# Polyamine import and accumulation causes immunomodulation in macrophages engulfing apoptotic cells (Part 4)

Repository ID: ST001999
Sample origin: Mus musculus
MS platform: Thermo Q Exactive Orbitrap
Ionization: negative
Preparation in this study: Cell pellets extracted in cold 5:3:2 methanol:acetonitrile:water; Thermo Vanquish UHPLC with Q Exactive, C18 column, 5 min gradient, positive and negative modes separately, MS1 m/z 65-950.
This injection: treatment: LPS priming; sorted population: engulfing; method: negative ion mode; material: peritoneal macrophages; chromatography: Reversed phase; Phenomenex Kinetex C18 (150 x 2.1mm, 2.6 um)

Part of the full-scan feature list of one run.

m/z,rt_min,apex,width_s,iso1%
174.946,3.98,8.3e4,28,-
296.828,3.98,3.1e4,12,-
316.778,3.98,2.6e4,9,-
218.851,3.98,2.5e4,16,-
131.043,3.98,2.4e4,20,-
204.088,3.98,2.1e4,14,-
77.013,3.98,1.6e4,23,-
172.050,3.98,1.5e4,13,-
203.056,3.98,1.3e4,3,-
132.038,3.98,1.2e4,4,-
111.055,3.99,7.5e4,29,-
125.054,3.99,4.2e4,30,-
111.038,3.99,1.9e4,14,-
141.998,3.99,1.0e4,4,-
112.050,3.99,3.3e4,23,-
203.093,3.99,1.9e4,8,-
375.293,3.99,1.3e4,3,-
109.043,3.99,1.3e4,18,-
84.021,4.00,3.2e4,30,-
183.067,4.00,2.6e4,18,-
200.858,4.00,1.8e4,16,-
176.057,4.00,1.4e4,12,-
149.054,4.01,2.0e4,24,-
389.309,4.01,2.8e4,7,-
83.026,4.01,2.3e4,3,-
200.057,4.01,1.7e4,17,-
165.066,4.01,1.3e4,4,-
217.072,4.01,1.2e4,12,-
135.055,4.02,7.5e4,24,-
214.858,4.02,4.6e4,19,-
152.082,4.02,2.3e4,22,-
83.043,4.02,2.1e4,27,-
116.009,4.02,1.6e4,17,-
119.923,4.02,1.3e4,8,-
125.899,4.03,3.9e4,3,-
159.938,4.03,1.1e4,3,-
151.060,4.03,6.4e4,24,-
151.050,4.03,6.3e4,31,-
181.072,4.03,1.6e4,12,-
158.949,4.03,1.3e4,11,-
110.043,4.04,1.1e5,32,-
169.061,4.04,3.8e4,27,-
136.897,4.04,3.6e4,7,-
153.066,4.04,3.3e4,24,-
83.021,4.04,3.1e4,8,-
108.027,4.04,2.1e4,23,-
339.795,4.04,1.8e4,17,-
112.980,4.04,1.5e4,13,-
91.026,4.04,1.4e4,6,-
180.040,4.04,1.4e4,3,-
228.088,4.04,1.4e4,6,-
119.047,4.04,1.3e4,7,-
118.003,4.04,1.2e4,14,-
117.931,4.04,1.1e4,6,-
103.010,4.04,1.0e4,2,-
164.888,4.04,9.4e3,4,-
178.993,4.04,1.3e4,3,-
101.982,4.04,1.1e4,2,-
134.899,4.05,2.6e4,5,-
129.037,4.05,1.5e4,24,-
117.037,4.05,1.2e4,12,-
156.029,4.05,1.2e4,18,-
269.212,4.05,1.1e4,5,-
144.922,4.06,4.8e4,27,-
108.044,4.06,3.9e4,29,-
96.044,4.06,2.8e4,25,-
334.797,4.06,1.9e4,17,-
196.072,4.06,1.4e4,16,-
174.886,4.06,1.4e4,3,-
149.034,4.06,2.4e4,27,-
126.066,4.06,2.0e4,21,-
194.056,4.06,1.4e4,17,-
70.011,4.06,1.2e4,5,-
139.050,4.07,9.6e4,29,-
232.978,4.07,2.1e4,27,-
316.890,4.07,1.7e4,13,-
157.068,4.07,1.4e4,4,-
168.077,4.08,2.0e4,15,-
125.899,4.08,1.7e4,6,-
122.974,4.08,1.6e4,16,-
117.029,4.08,1.6e4,6,-
128.958,4.08,1.5e4,22,-
176.948,4.08,1.5e4,3,-
122.043,4.08,1.2e4,14,-
129.065,4.08,1.1e4,3,-
189.041,4.08,1.0e4,2,-
94.976,4.08,9.6e3,3,-
96.976,4.08,4.2e4,44,-
190.964,4.08,2.4e4,18,-
158.125,4.08,1.3e4,4,-
153.040,4.09,1.6e4,18,-
142.982,4.09,1.5e4,13,-
336.795,4.09,1.2e4,8,-
104.034,4.09,1.1e4,24,-
156.990,4.09,1.0e4,6,-
159.938,4.09,9.5e3,3,-
175.061,4.10,7.3e4,24,-
166.061,4.10,5.4e4,30,-
124.039,4.10,4.8e4,38,-
161.912,4.10,2.8e4,18,-
141.065,4.10,2.6e4,27,-
108.008,4.10,1.8e4,18,-
155.070,4.10,1.2e4,11,-
109.022,4.10,9.6e3,13,-
184.072,4.10,9.2e3,3,-
179.056,4.10,3.9e4,23,-
167.056,4.10,2.1e4,13,-
203.056,4.10,1.3e4,13,-
125.071,4.10,1.1e4,9,-
100.990,4.10,1.0e4,8,-
119.923,4.10,9.2e3,4,-
121.039,4.11,1.7e5,30,-
98.034,4.11,7.1e4,25,-
176.045,4.11,2.3e4,23,-
112.988,4.11,1.3e4,5,-
106.029,4.11,1.1e4,3,-
94.982,4.11,1.1e4,8,-
135.970,4.11,1.6e4,11,-
163.050,4.11,1.2e4,11,-
116.938,4.11,8.6e3,4,-
173.056,4.12,1.0e4,6,-
117.019,4.13,1.7e4,7,-
117.029,4.13,1.6e4,2,-
136.039,4.13,1.4e4,21,-
142.086,4.13,1.0e4,11,-
160.953,4.13,9.2e3,5,-
94.976,4.13,9.1e3,43,-
142.061,4.14,1.6e4,17,-
85.039,4.15,2.4e4,25,-
218.963,4.15,1.7e4,21,-
272.860,4.15,1.5e4,7,-
210.848,4.15,1.1e4,3,-
159.084,4.15,1.0e4,15,-
109.998,4.15,9.7e3,17,-
138.038,4.15,8.4e3,7,-
100.998,4.15,2.7e4,5,-
90.026,4.15,1.0e4,8,-
233.066,4.15,9.1e3,7,-
151.014,4.15,8.4e3,5,-
162.030,4.16,2.0e4,28,-
180.040,4.16,1.3e4,18,-
112.988,4.16,1.2e4,4,-
103.017,4.16,1.0e4,9,-
113.925,4.16,9.0e3,2,-
212.849,4.17,1.4e4,9,-
208.934,4.17,1.2e4,5,-
117.931,4.17,1.4e4,10,-
190.061,4.17,1.3e4,6,-
131.045,4.17,1.2e4,6,-
264.951,4.17,1.0e4,2,-
93.021,4.17,8.3e3,3,-
103.017,4.19,1.0e4,26,-
97.011,4.19,8.6e3,5,-
195.051,4.19,8.5e3,3,-
131.035,4.20,3.8e4,5,-
161.011,4.20,9.2e3,11,-
80.000,4.22,1.1e4,7,-
273.883,4.22,7.9e3,5,-
144.073,4.22,7.0e3,4,-
109.043,4.22,7.7e3,3,-
112.980,4.23,1.6e4,16,-
149.023,4.23,8.3e3,5,-
148.039,4.24,7.3e3,6,-
166.025,4.25,9.1e3,5,-
112.026,4.25,9.0e3,4,-
178.972,4.26,1.7e4,18,-
154.927,4.26,1.2e4,22,-
186.938,4.26,8.1e3,5,-
154.935,4.26,8.0e3,3,-
181.008,4.27,2.1e4,15,-
126.995,4.27,9.5e3,17,-
198.917,4.27,9.1e3,3,-
70.011,4.27,7.3e3,5,-
76.011,4.27,7.1e3,4,-
143.020,4.28,6.4e3,2,-
160.953,4.28,5.8e3,4,-
164.956,4.29,5.2e4,20,-
262.976,4.29,1.7e4,7,-
201.039,4.29,1.6e4,33,-
258.942,4.29,1.5e4,10,-
194.988,4.30,2.6e4,18,-
256.926,4.30,1.1e4,12,-
244.970,4.30,8.4e3,8,-
196.868,4.30,6.4e3,4,-
232.965,4.30,2.9e4,15,-
184.915,4.30,2.3e4,16,-
234.980,4.30,1.4e4,8,-
233.066,4.30,1.1e4,7,-
142.948,4.30,9.9e3,7,-
109.984,4.30,9.2e3,15,-
154.995,4.30,8.3e3,2,-
232.944,4.30,8.2e3,3,-
244.874,4.30,7.8e3,10,-
157.011,4.30,7.1e3,4,-
92.926,4.31,8.5e3,18,-
218.949,4.32,7.2e4,15,-
240.945,4.32,2.4e4,37,-
209.003,4.32,1.3e4,15,-
208.920,4.32,1.2e4,6,-
180.972,4.33,3.1e4,15,-
